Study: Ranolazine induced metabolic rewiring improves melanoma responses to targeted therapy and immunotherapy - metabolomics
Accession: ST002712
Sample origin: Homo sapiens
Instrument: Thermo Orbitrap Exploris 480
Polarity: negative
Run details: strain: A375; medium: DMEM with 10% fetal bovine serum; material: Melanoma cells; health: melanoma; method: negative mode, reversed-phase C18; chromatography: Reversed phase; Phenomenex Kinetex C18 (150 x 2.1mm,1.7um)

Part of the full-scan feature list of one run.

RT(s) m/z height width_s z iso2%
198 400.307 9.6e5 4 1 -
199 417.322 1.4e8 4 1 3
199 393.278 1.2e8 2 1 33
199 403.306 2.6e7 3 - -
199 747.518 1.8e7 1 1 11
199 457.226 1.3e7 1 1 4
199 715.610 4.6e6 2 1 12
199 773.534 4.2e6 2 1 14
199 722.513 1.9e6 1 1 8
199 766.539 1.9e6 1 1 11
199 283.264 1.8e6 2 1 -
199 742.540 1.0e6 3 1 19
199 613.541 9.6e5 2 1 -
199 790.539 9.3e5 1 1 -
199 83.058 9.1e5 1 - -
199 405.312 8.6e5 3 - -
199 716.524 8.3e5 1 - -
199 202.079 1.8e6 4 - -
199 116.929 1.9e7 1 - -
199 134.895 7.9e5 2 - -
201 116.929 1.5e7 2 - -
202 158.939 1.5e6 4 - -
203 141.017 1.0e6 4 - -
205 117.929 1.5e6 5 - -
205 158.939 1.4e6 2 - -
206 511.359 1.8e6 24 - -
206 510.365 1.5e6 21 - -
206 587.339 1.1e6 4 - -
206 677.550 1.1e6 6 1 36
207 141.017 1.6e6 4 - -
207 116.929 1.3e7 1 - -
209 116.929 1.0e7 1 - -
210 106.041 3.0e6 1 - -
210 116.929 1.6e7 3 - -
210 389.309 1.3e7 18 - -
210 509.362 4.8e6 25 - -
210 367.262 1.2e6 19 - -
210 536.381 1.2e6 9 1 6
210 112.986 7.5e5 2 - -
210 141.017 1.7e6 6 - -
212 116.929 1.2e7 2 - -
214 116.929 1.4e7 1 - -
214 134.895 4.6e6 8 - -
214 141.017 1.8e6 2 - -
214 136.892 1.3e6 7 - -
214 83.025 1.0e6 2 - -
216 116.929 1.5e7 1 - -
216 83.025 1.7e6 2 - -
217 116.929 2.1e7 1 - -
217 134.895 4.0e6 2 - -
217 136.892 1.3e6 7 - -
217 83.025 2.3e6 1 - -
218 114.934 1.0e6 4 - -
219 283.264 3.0e7 3 1 2
219 365.265 3.7e6 19 1 -
219 83.025 2.9e6 2 - -
219 117.929 2.5e6 14 - -
219 158.939 2.3e6 21 - -
219 613.560 1.7e6 3 1 7
219 379.252 1.2e6 3 1 3
219 341.174 9.9e5 18 - -
219 275.054 8.7e5 21 1 39
221 83.025 3.5e6 1 - -
222 106.041 1.8e6 1 - -
222 655.385 9.7e5 3 1 10
222 631.341 7.6e5 3 1 34
223 83.025 4.4e6 2 - -
225 114.934 1.1e6 6 - -
225 83.025 6.2e6 4 1 -
225 117.929 2.5e6 5 - -
226 116.929 2.3e7 3 - -
226 88.004 1.9e6 2 - -
226 788.545 3.3e6 2 1 15
226 390.313 2.7e6 8 - -
226 127.001 1.3e6 2 - -
226 786.529 1.3e6 2 1 20
226 760.513 1.3e6 2 1 27
226 155.002 1.1e6 3 - -
226 836.545 9.1e5 2 1 -
226 748.529 9.1e5 3 1 -
226 221.121 8.3e5 15 1 -
226 141.017 5.9e6 2 - -
226 533.406 2.5e6 4 1 5
226 742.540 1.1e6 3 1 15
226 365.219 1.1e6 4 1 6
226 722.513 1.0e6 3 1 9
226 766.540 9.8e5 3 1 12
226 305.197 9.1e5 4 1 8
227 375.294 4.6e6 3 1 3
227 519.391 2.1e6 2 1 5
227 417.322 1.8e6 4 1 -
227 389.291 1.4e6 8 1 -
227 351.203 8.1e5 2 1 -
227 239.078 8.6e5 16 1 -
227 89.024 7.9e5 2 - -
228 127.001 4.5e6 1 1 -
228 83.025 3.5e6 1 - -
228 373.010 1.0e6 1 1 -
228 112.986 9.4e5 4 - -
228 209.004 7.7e5 1 - -
228 141.017 4.0e7 1 1 1
228 305.023 3.5e6 1 1 -
228 223.020 3.1e6 1 1 -
228 387.026 1.6e6 1 1 -
228 291.008 1.4e6 1 1 -
228 158.939 1.1e6 2 - -
229 194.906 1.1e6 1 - -
229 198.897 9.5e5 1 - -
229 196.902 8.4e5 1 - -
229 116.929 2.8e6 3 - -
231 83.025 2.4e6 1 - -
231 157.123 7.8e5 6 - -
232 83.025 2.2e6 2 - -
232 134.895 9.0e5 6 - -
233 141.017 2.6e6 1 - -
233 116.929 3.3e6 4 - -
233 96.970 8.6e5 5 - -
234 194.906 3.1e6 4 - -
235 83.025 2.2e6 3 - -
236 83.025 2.2e6 1 - -
236 116.929 3.3e6 4 - -
236 83.025 2.1e6 2 - -
238 194.906 3.3e6 2 - -
240 116.929 3.1e6 6 - -
243 83.025 2.4e6 2 - -
248 141.017 4.8e6 2 1 1
248 127.001 1.1e6 4 - -
249 83.025 2.2e6 2 - -
250 83.025 2.6e6 2 - -
251 194.906 2.2e6 5 - -
251 83.025 2.3e6 1 - -
253 83.025 2.6e6 3 - -
254 83.025 2.4e6 1 - -
256 116.929 1.7e6 1 - -
257 83.025 2.4e6 1 - -
258 83.025 2.5e6 1 - -
259 83.025 2.4e6 2 - -
261 83.025 2.7e6 2 - -
261 83.025 2.5e6 1 - -
263 116.929 1.6e6 1 - -
264 83.025 2.4e6 1 - -
264 141.017 8.3e5 2 - -
265 83.025 2.5e6 2 - -
265 194.906 1.3e6 2 - -
266 83.025 2.5e6 1 - -
267 83.025 2.5e6 3 - -
268 83.025 2.3e6 2 - -
272 194.906 1.1e6 3 - -
274 116.929 1.5e6 3 - -
275 83.025 2.0e6 1 - -
276 194.906 1.2e6 20 - -
279 83.025 2.3e6 1 - -
281 116.929 1.4e6 5 - -
282 83.025 2.4e6 3 - -
285 83.025 2.3e6 4 - -
288 83.025 2.0e6 2 - -
288 83.025 2.2e6 4 - -
291 83.025 2.0e6 1 - -
293 83.025 2.2e6 3 - -
296 194.906 9.2e5 6 - -
297 83.025 2.4e6 2 - -
298 116.929 1.4e6 3 - -
